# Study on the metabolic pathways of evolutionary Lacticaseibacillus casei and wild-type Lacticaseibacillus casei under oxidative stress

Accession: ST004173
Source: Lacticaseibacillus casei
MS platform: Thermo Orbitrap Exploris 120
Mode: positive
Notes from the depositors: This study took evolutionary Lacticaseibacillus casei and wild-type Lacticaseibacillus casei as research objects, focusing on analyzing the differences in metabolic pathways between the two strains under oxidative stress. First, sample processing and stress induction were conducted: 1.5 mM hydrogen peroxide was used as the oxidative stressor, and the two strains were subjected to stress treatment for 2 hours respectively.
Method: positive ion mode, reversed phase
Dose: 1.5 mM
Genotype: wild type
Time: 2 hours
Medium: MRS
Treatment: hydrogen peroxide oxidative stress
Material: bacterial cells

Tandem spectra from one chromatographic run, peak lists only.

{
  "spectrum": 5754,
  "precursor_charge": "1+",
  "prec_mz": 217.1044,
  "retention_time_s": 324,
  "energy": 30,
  "peaks": [[217.1044,1.00],[135.9267,0.03],[176.9528,0.02],[110.9942,0.02]]
}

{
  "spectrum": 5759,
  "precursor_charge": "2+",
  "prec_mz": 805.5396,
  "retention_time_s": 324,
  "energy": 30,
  "peaks": [[311.2946,1.00],[312.2975,0.12],[184.0736,0.11],[177.1118,0.08],[287.1482,0.04],[175.0967,0.03],[155.0706,0.03],[193.4986,0.02],[439.6747,0.02]]
}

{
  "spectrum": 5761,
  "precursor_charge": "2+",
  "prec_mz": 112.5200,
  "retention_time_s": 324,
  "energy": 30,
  "peaks": [[91.5046,1.00],[100.5099,0.63],[79.9967,0.45],[89.0019,0.35],[117.9595,0.14],[84.9945,0.13],[92.5033,0.13],[92.0057,0.11],[101.5086,0.09],[112.5188,0.09]]
}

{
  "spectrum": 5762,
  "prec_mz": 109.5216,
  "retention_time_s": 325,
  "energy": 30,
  "peaks": [[77.9987,1.00],[87.0040,0.65],[89.0083,0.61],[98.0136,0.25],[42.0339,0.19],[68.9934,0.13],[82.9966,0.07],[77.0011,0.06],[90.0083,0.05],[86.0065,0.05]]
}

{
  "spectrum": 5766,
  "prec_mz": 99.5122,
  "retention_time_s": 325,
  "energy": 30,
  "peaks": [[69.0335,1.00],[58.0292,0.51]]
}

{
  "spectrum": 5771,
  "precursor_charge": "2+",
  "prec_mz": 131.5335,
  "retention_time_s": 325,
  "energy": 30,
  "peaks": [[111.0201,1.00],[90.5069,0.86],[99.5121,0.70],[86.0964,0.28],[78.9989,0.14],[88.0042,0.13],[131.5334,0.11],[112.0178,0.11],[91.5046,0.11],[111.5218,0.08]]
}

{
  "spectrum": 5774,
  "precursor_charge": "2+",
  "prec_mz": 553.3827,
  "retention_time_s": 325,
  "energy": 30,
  "peaks": [[309.2788,1.00],[133.0859,0.28],[310.2807,0.11],[177.1122,0.07],[155.0706,0.05],[326.3080,0.05],[121.1014,0.04],[175.0968,0.04],[239.1489,0.03],[134.0892,0.02]]
}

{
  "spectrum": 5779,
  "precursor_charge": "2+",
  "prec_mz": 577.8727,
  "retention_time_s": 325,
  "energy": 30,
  "peaks": [[309.2787,1.00],[829.4372,0.73],[830.4407,0.26],[873.4532,0.22],[335.2443,0.19],[352.2499,0.17],[334.2406,0.17],[133.0855,0.16],[353.2538,0.16],[310.2807,0.14]]
}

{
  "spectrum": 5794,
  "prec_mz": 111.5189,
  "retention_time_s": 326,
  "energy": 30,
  "peaks": [[78.9990,1.00],[88.0042,0.58],[79.9967,0.39],[83.9968,0.36],[42.0338,0.26],[89.0019,0.25],[69.9936,0.13],[91.0089,0.12],[84.9945,0.12],[97.9999,0.11]]
}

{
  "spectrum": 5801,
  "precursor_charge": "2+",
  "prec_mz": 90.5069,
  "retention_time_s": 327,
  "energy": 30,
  "peaks": [[44.0495,1.00],[151.1635,0.05],[141.3910,0.05],[96.9523,0.05],[170.0754,0.05],[55.3354,0.04]]
}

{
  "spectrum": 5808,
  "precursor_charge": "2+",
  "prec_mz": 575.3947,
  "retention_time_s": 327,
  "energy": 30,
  "peaks": [[309.2786,1.00],[133.0859,0.22],[310.2820,0.16],[177.1120,0.07],[123.1166,0.06],[135.1169,0.06],[263.2373,0.05],[155.0704,0.05],[575.4019,0.05],[121.1013,0.04]]
}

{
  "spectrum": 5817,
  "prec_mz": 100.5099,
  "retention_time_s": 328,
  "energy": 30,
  "peaks": [[59.0604,1.00],[60.0444,0.12]]
}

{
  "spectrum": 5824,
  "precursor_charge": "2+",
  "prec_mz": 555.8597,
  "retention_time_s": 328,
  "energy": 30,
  "peaks": [[309.2787,1.00],[785.4122,0.74],[829.4344,0.28],[786.4146,0.20],[133.0860,0.19],[310.2810,0.13],[1093.6838,0.12],[917.5812,0.10],[313.2727,0.09],[961.6094,0.09]]
}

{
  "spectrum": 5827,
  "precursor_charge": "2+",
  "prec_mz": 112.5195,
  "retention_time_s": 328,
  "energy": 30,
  "peaks": [[91.5046,1.00],[100.5099,0.68],[79.9967,0.44],[89.0019,0.36],[92.5033,0.15],[117.9595,0.13],[84.9944,0.13],[92.0057,0.11],[101.5087,0.10],[140.9754,0.10]]
}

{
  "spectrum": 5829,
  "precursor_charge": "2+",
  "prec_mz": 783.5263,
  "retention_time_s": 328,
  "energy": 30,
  "peaks": [[184.0733,1.00],[311.2943,0.88],[524.5039,0.13],[312.2978,0.12],[177.1118,0.08],[185.0767,0.04],[155.0708,0.03],[239.1484,0.03],[523.4888,0.03],[195.1234,0.03]]
}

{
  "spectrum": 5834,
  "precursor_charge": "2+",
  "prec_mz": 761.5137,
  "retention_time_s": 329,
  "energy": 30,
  "peaks": [[184.0733,1.00],[311.2945,0.22],[185.0768,0.10],[312.2981,0.03],[186.0775,0.02],[177.1123,0.02]]
}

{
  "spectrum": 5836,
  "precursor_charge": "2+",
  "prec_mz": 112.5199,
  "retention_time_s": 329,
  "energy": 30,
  "peaks": [[91.5046,1.00],[100.5099,0.71],[79.9967,0.46],[89.0020,0.36],[92.5034,0.15],[117.9595,0.13],[92.0054,0.11],[84.9945,0.10],[140.9755,0.09],[112.5191,0.09]]
}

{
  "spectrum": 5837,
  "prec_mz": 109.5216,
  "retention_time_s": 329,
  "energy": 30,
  "peaks": [[77.9987,1.00],[87.0040,0.66],[89.0083,0.54],[98.0135,0.24],[42.0338,0.18],[68.9934,0.11],[77.0011,0.07],[82.9965,0.06],[90.0082,0.05],[86.0064,0.04]]
}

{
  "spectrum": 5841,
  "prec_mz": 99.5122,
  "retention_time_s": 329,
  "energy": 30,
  "peaks": [[69.0335,1.00],[82.0650,0.67],[58.0291,0.62],[83.0856,0.60]]
}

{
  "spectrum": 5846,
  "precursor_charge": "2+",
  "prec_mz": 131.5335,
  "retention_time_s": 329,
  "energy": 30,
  "peaks": [[111.0201,1.00],[90.5069,0.85],[99.5121,0.66],[86.0964,0.27],[88.0042,0.13],[78.9989,0.13],[112.0178,0.11],[131.5334,0.10],[91.5046,0.09],[111.5218,0.09]]
}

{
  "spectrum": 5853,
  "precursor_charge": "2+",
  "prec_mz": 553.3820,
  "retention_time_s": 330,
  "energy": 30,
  "peaks": [[309.2787,1.00],[133.0859,0.27],[310.2826,0.15],[177.1122,0.08],[155.0704,0.06],[135.1174,0.03],[131.0706,0.03],[121.1011,0.03],[173.0814,0.02],[125.0597,0.02]]
}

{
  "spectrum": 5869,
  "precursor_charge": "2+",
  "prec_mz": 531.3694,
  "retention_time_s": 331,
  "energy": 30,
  "peaks": [[309.2787,1.00],[133.0857,0.27],[310.2830,0.13],[155.0706,0.06],[111.0442,0.05],[177.1125,0.05],[135.1172,0.04],[131.0710,0.03],[125.0595,0.03],[121.1010,0.02]]
}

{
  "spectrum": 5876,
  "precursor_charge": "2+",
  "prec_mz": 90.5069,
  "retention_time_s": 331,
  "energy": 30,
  "peaks": [[44.0495,1.00],[163.6295,0.04],[59.6092,0.04],[56.1149,0.04],[167.7046,0.04],[54.8243,0.04],[144.2261,0.04],[114.2209,0.04]]
}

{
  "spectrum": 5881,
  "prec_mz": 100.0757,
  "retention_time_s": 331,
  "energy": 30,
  "peaks": [[100.0756,1.00],[59.0604,0.02]]
}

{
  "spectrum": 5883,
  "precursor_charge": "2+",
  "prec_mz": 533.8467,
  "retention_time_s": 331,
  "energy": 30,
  "peaks": [[309.2785,1.00],[741.3871,0.74],[785.4086,0.28],[133.0857,0.22],[310.2826,0.20],[742.3872,0.19],[873.5533,0.13],[1049.6539,0.12],[1050.6681,0.09],[786.4045,0.09]]
}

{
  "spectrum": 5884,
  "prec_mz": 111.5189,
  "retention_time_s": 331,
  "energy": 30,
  "peaks": [[78.9989,1.00],[88.0042,0.50],[79.9966,0.42],[83.9967,0.34],[42.0338,0.25],[89.0019,0.21],[91.0089,0.12],[69.9935,0.12],[97.9998,0.11],[84.9944,0.09]]
}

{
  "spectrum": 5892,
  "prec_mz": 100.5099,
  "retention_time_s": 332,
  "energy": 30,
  "peaks": [[59.0604,1.00],[60.0444,0.13]]
}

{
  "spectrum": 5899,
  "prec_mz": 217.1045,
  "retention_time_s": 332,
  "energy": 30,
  "peaks": [[217.1046,1.00],[135.9262,0.03],[59.8892,0.02],[106.7323,0.01]]
}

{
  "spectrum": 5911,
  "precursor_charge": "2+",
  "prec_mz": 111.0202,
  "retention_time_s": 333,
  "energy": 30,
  "peaks": [[90.5069,1.00],[99.5122,0.69],[111.0202,0.69],[78.9990,0.46],[88.0042,0.25],[83.9967,0.14],[115.9640,0.13],[91.5047,0.08],[138.9801,0.08],[131.5334,0.07]]
}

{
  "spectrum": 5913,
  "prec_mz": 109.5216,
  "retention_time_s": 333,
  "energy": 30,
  "peaks": [[77.9987,1.00],[87.0040,0.61],[89.0082,0.51],[98.0135,0.22],[42.0338,0.20],[68.9934,0.14],[82.9965,0.07],[77.0011,0.06],[90.0082,0.05],[86.0064,0.04]]
}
